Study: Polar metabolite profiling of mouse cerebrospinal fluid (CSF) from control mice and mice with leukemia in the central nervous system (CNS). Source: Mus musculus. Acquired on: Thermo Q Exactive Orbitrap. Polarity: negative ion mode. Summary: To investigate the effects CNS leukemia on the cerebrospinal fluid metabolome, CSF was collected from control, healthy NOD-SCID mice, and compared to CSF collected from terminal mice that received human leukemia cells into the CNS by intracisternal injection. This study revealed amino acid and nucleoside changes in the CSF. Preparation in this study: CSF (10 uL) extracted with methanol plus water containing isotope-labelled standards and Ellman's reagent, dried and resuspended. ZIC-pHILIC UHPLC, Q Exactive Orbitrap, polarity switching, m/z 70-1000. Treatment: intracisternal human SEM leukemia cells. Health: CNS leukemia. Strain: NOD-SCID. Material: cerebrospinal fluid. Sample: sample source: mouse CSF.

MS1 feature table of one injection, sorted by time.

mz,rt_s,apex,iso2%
463.055,439,3.2e6,-
405.049,439,3.0e6,-
165.067,439,2.1e6,-
332.031,439,2.1e6,-
289.038,439,1.9e6,-
337.068,439,1.8e6,-
205.036,439,1.4e6,-
309.083,439,1.3e6,-
100.012,439,1.2e6,-
317.052,439,1.1e6,-
401.054,439,1.0e6,-
504.067,439,8.4e5,-
150.002,439,7.5e5,-
163.014,439,6.8e5,-
137.025,439,6.5e5,-
404.053,439,6.4e5,-
369.047,439,6.2e5,-
112.040,439,6.2e5,-
223.046,439,6.1e5,-
173.057,439,5.9e5,-
168.030,439,5.7e5,-
139.051,439,5.4e5,-
212.057,439,5.3e5,-
376.034,439,5.0e5,-
315.036,439,4.9e5,-
354.068,439,4.7e5,-
432.048,439,4.4e5,-
341.052,439,4.3e5,-
353.037,440,5.0e6,-
323.026,440,4.2e6,-
327.960,440,1.8e6,-
330.028,440,7.2e5,-
477.070,440,5.1e5,-
162.013,441,3.7e6,-
171.041,441,2.9e6,-
333.019,441,2.6e6,-
152.996,441,1.8e6,-
140.035,441,1.5e6,-
277.020,441,1.4e6,-
403.033,441,8.9e5,-
142.051,441,7.8e5,-
264.044,441,6.8e5,-
556.983,441,6.4e5,-
221.030,441,5.8e5,-
359.030,441,4.7e5,-
445.044,441,4.2e5,-
433.044,442,1.6e6,-
360.026,442,4.6e6,-
279.036,442,1.4e6,-
124.040,442,1.2e6,-
308.071,442,9.6e5,-
241.036,442,8.5e5,-
234.034,442,7.2e5,-
117.008,442,7.0e5,-
227.020,442,6.8e5,-
104.035,442,6.6e5,-
475.055,442,6.0e5,-
122.025,442,5.9e5,-
118.051,442,5.6e5,-
289.021,442,5.2e5,-
181.062,442,5.0e5,-
535.075,444,2.0e6,-
289.029,444,1.8e6,-
314.021,444,4.3e5,-
373.023,444,4.2e5,-
120.070,444,2.4e6,-
245.039,444,2.3e6,-
315.017,444,1.3e6,-
231.015,444,1.0e6,-
75.011,444,9.2e5,-
241.021,444,8.1e5,-
425.058,444,7.8e5,-
534.078,444,7.3e5,-
130.999,444,6.5e5,-
139.040,444,5.9e5,-
499.094,444,5.0e5,-
527.089,444,4.3e5,-
390.037,445,5.0e6,-
360.039,445,1.1e6,-
114.056,446,3.8e6,-
85.030,446,2.4e6,-
159.030,446,1.9e6,-
586.994,446,1.6e6,-
126.905,446,1.2e6,-
154.051,446,9.2e5,-
178.992,446,8.2e5,-
184.062,446,8.1e5,-
201.052,446,6.5e5,-
148.033,446,5.8e5,-
130.087,446,5.5e5,-
240.052,446,5.5e5,-
406.044,446,5.2e5,-
110.991,446,4.8e5,-
387.821,446,4.5e5,-
246.043,446,4.4e5,-
495.064,446,4.2e5,-
455.068,446,4.1e5,-
294.994,447,4.9e5,-
431.064,447,1.7e6,-
503.049,447,8.3e5,-
462.079,447,5.3e5,-
199.991,447,5.2e5,-
245.078,448,1.1e6,-
213.041,449,2.6e6,-
200.057,449,8.5e5,-
196.025,449,7.0e5,-
492.068,450,1.2e6,-
181.992,450,3.9e6,-
461.075,450,3.1e6,-
291.036,450,2.3e6,-
219.051,450,2.1e6,-
433.080,450,1.1e6,-
460.079,450,9.6e5,-
343.068,450,8.8e5,-
298.057,450,8.8e5,-
287.058,450,6.0e5,-
237.125,450,5.0e5,-
454.009,450,4.7e5,-
422.004,450,4.5e5,-
493.065,452,4.7e6,-
605.118,452,4.2e5,-
265.057,452,3.3e6,-
331.012,452,1.4e6,-
138.986,452,1.1e6,-
263.066,452,6.8e5,-
435.079,452,5.0e5,-
120.067,452,4.5e5,-
190.094,454,5.0e6,-
563.108,454,4.4e6,5
151.061,454,3.2e6,-
180.067,454,3.2e6,-
485.079,454,2.3e6,-
380.987,454,2.0e6,-
319.068,454,1.8e6,-
141.019,454,1.6e6,-
317.975,454,1.5e6,-
138.002,454,1.5e6,-
562.112,454,1.3e6,-
125.024,454,1.3e6,-
144.030,454,1.3e6,-
453.089,454,9.1e5,-
595.097,454,8.6e5,50
343.031,454,8.3e5,-
373.079,454,7.8e5,-
531.117,454,7.2e5,-
266.060,454,5.5e5,-
476.087,454,5.3e5,-
108.046,454,5.2e5,-
188.057,454,5.2e5,-
286.057,454,4.9e5,-
460.901,454,4.4e5,-
587.112,455,2.4e6,-
189.021,455,5.1e6,-
203.037,455,2.0e6,-
295.056,455,1.5e6,-
188.025,455,1.3e6,-
243.051,455,1.2e6,-
286.920,455,1.1e6,-
172.033,455,7.4e5,-
265.074,455,7.1e5,-
183.049,455,6.7e5,-
219.041,455,4.7e5,-
350.976,456,2.6e6,-
426.938,456,1.9e6,-
689.028,456,1.5e6,15
276.988,456,1.2e6,-
321.986,456,8.6e5,-
229.987,456,8.3e5,-
261.073,456,7.6e5,-
185.057,457,1.9e6,-
153.019,457,9.2e5,-
293.069,457,7.7e5,-
137.105,457,6.9e5,-
156.030,457,4.9e5,-
105.016,458,4.9e6,-
166.055,458,9.4e5,-
166.015,458,4.8e5,-
164.036,458,4.7e5,-
303.073,458,4.5e5,-
397.964,460,2.8e6,-
520.964,460,2.3e6,-
449.075,460,2.1e6,-
258.985,460,1.8e6,-
276.988,460,1.3e6,-
260.993,460,1.0e6,-
394.945,460,9.3e5,-
463.054,460,8.8e5,-
448.078,460,5.0e5,-
104.991,460,2.2e6,-
105.015,460,2.0e6,-
234.992,460,1.5e6,-
423.024,460,1.2e6,-
114.020,460,6.1e5,-
218.947,460,5.8e5,-
341.019,462,4.7e6,-
219.023,462,2.3e6,-
170.046,462,9.4e5,-
211.046,462,7.5e5,-
406.069,463,4.6e6,-
219.021,463,2.6e6,-
214.036,463,2.2e6,-
187.073,463,1.8e6,-
105.008,463,7.7e5,-
107.999,463,7.6e5,-
105.032,463,6.8e5,-
101.005,463,5.2e5,-
95.980,463,5.0e5,-
199.991,463,4.7e5,-
246.043,463,4.5e5,-
397.042,463,4.1e5,-
105.023,465,4.6e6,-
105.048,465,1.8e6,-
163.061,465,1.7e6,-
374.079,465,1.7e6,-
254.006,465,7.3e5,-
229.987,465,6.3e5,-
219.119,465,5.9e5,-
342.021,465,5.8e5,-
161.046,465,4.4e5,-
202.040,465,4.4e5,-
427.019,465,4.4e5,-
494.096,465,4.1e5,-
215.068,466,4.8e5,-
125.036,466,4.5e5,-
130.999,466,4.4e5,-
136.994,466,4.1e5,-
219.043,468,2.0e6,-
186.041,468,1.3e6,-
458.903,468,8.2e5,-
174.041,468,5.7e5,-
223.046,468,4.8e5,-
233.030,470,5.1e6,-
104.990,470,1.3e6,-
105.025,470,1.1e6,-
330.980,470,9.4e5,-
174.077,470,5.1e5,-
222.040,470,4.6e5,-
193.072,470,4.6e5,-
578.056,471,8.0e5,-
104.991,473,1.5e6,-
294.083,473,1.0e6,-
219.017,473,1.0e6,-
330.036,473,8.2e5,-
151.996,473,7.9e5,-
218.944,473,6.1e5,-
316.068,473,5.8e5,-
101.005,473,5.5e5,-
346.047,473,5.5e5,-
199.991,473,5.4e5,-
234.034,473,5.2e5,-
198.986,473,4.4e5,-
304.036,474,3.6e6,-
306.064,474,3.2e6,-
347.043,474,2.3e6,-
297.010,474,1.5e6,-
131.016,474,1.4e6,-
481.101,474,1.1e6,-
389.054,474,1.0e6,-
118.015,474,9.3e5,-
272.089,474,7.7e5,-
296.063,474,7.0e5,-
73.030,474,6.9e5,-
271.046,474,5.8e5,-
288.918,474,5.1e5,-
80.965,476,1.9e6,-
105.048,476,1.3e6,-
158.046,476,1.0e6,-
229.036,476,9.7e5,-
345.064,476,7.9e5,-
105.026,476,7.4e5,-
291.000,476,7.0e5,-
122.025,476,6.4e5,-
219.119,476,5.8e5,-
425.058,476,5.7e5,-
485.127,476,5.6e5,-
292.036,476,5.1e5,-
98.967,476,4.6e5,-
275.022,477,3.4e6,-
274.038,477,2.2e6,-
306.036,477,1.7e6,-
328.036,477,1.4e6,-
262.057,477,1.3e6,-
492.082,477,1.1e6,-
292.074,477,1.1e6,-
322.059,477,9.8e5,-
269.030,477,9.5e5,-
232.051,477,9.4e5,-
377.073,477,9.1e5,-
371.044,477,8.5e5,-
261.043,477,8.1e5,-
551.089,477,7.9e5,-
517.064,477,7.8e5,-
408.096,477,7.5e5,-
426.035,477,7.2e5,-
350.073,477,7.0e5,-
524.035,477,6.6e5,-
273.041,477,5.8e5,-
234.051,477,4.7e5,-
464.087,477,4.6e5,-
391.052,477,4.6e5,-
184.062,477,4.3e5,-
276.053,479,1.5e6,-
232.064,479,9.8e5,-
192.040,479,8.8e5,-
235.066,479,5.2e5,-
241.036,479,5.1e5,-
449.058,479,4.6e5,-
303.052,481,3.2e6,-
381.080,481,3.0e6,-
389.074,481,2.5e6,-
260.059,481,1.1e6,-
331.048,481,1.1e6,-
102.020,481,1.0e6,-
274.026,481,1.0e6,-
278.069,481,9.9e5,-
422.004,481,8.9e5,-
290.033,481,8.9e5,-
179.056,481,8.3e5,-
406.045,481,5.9e5,-
360.038,481,5.5e5,-
164.057,481,5.3e5,-
415.033,481,5.0e5,-
130.051,481,4.9e5,-
435.096,481,4.8e5,-
273.025,481,4.8e5,-
500.089,481,4.7e5,-
399.090,481,4.7e5,-
527.089,481,4.4e5,-
277.944,481,4.4e5,-
493.101,481,4.1e5,-
437.075,482,3.6e6,-
293.034,482,1.6e6,-
626.999,482,1.5e6,-
390.049,482,1.4e6,-
485.079,482,1.4e6,-
305.068,482,1.3e6,-
323.079,482,1.3e6,-
301.057,482,1.2e6,-
405.085,482,1.0e6,-
436.079,482,8.8e5,-
348.075,482,7.5e5,-
491.085,482,6.0e5,-
206.031,482,3.4e6,-
247.027,482,2.5e6,-
202.036,482,2.3e6,-
403.061,482,1.9e6,22
172.025,482,1.9e6,-
218.031,482,1.8e6,-
319.048,482,1.6e6,-
258.034,482,1.5e6,-
170.010,482,1.3e6,-
350.054,482,1.3e6,-
333.063,482,1.2e6,-
270.008,482,1.0e6,-
232.046,482,9.6e5,-
419.065,482,7.9e5,-
168.013,482,7.6e5,-
283.013,482,6.4e5,-
339.036,482,6.3e5,-
467.086,482,5.9e5,-
149.046,482,5.6e5,-
89.007,482,5.6e5,-
392.065,482,5.6e5,-
173.046,482,5.1e5,-
337.078,482,4.5e5,-
224.003,482,4.5e5,-
252.051,482,4.4e5,-
315.053,482,4.4e5,-
263.077,482,4.3e5,-
523.076,482,4.3e5,-
378.086,482,4.1e5,-
191.039,484,4.9e6,-
204.052,484,4.6e6,-
334.059,484,3.7e6,-
336.075,484,3.6e6,-
351.074,484,3.2e6,-
325.998,484,2.2e6,-
127.999,484,2.1e6,-
359.044,484,1.8e6,-
349.059,484,1.7e6,-
363.074,484,1.4e6,-
278.057,484,1.3e6,-
379.070,484,1.2e6,-
335.077,484,1.1e6,-
251.997,484,1.1e6,-
433.080,484,1.0e6,-
438.079,484,9.0e5,-
321.064,484,8.9e5,-
287.022,484,8.6e5,-
311.008,484,7.9e5,-
151.997,484,7.7e5,-
405.049,484,7.6e5,-
391.070,484,7.4e5,-
350.080,484,7.2e5,-
463.090,484,6.5e5,-
246.030,484,6.5e5,-
423.096,484,6.5e5,-
154.034,484,6.5e5,-
479.086,484,6.5e5,-
406.081,484,6.5e5,-
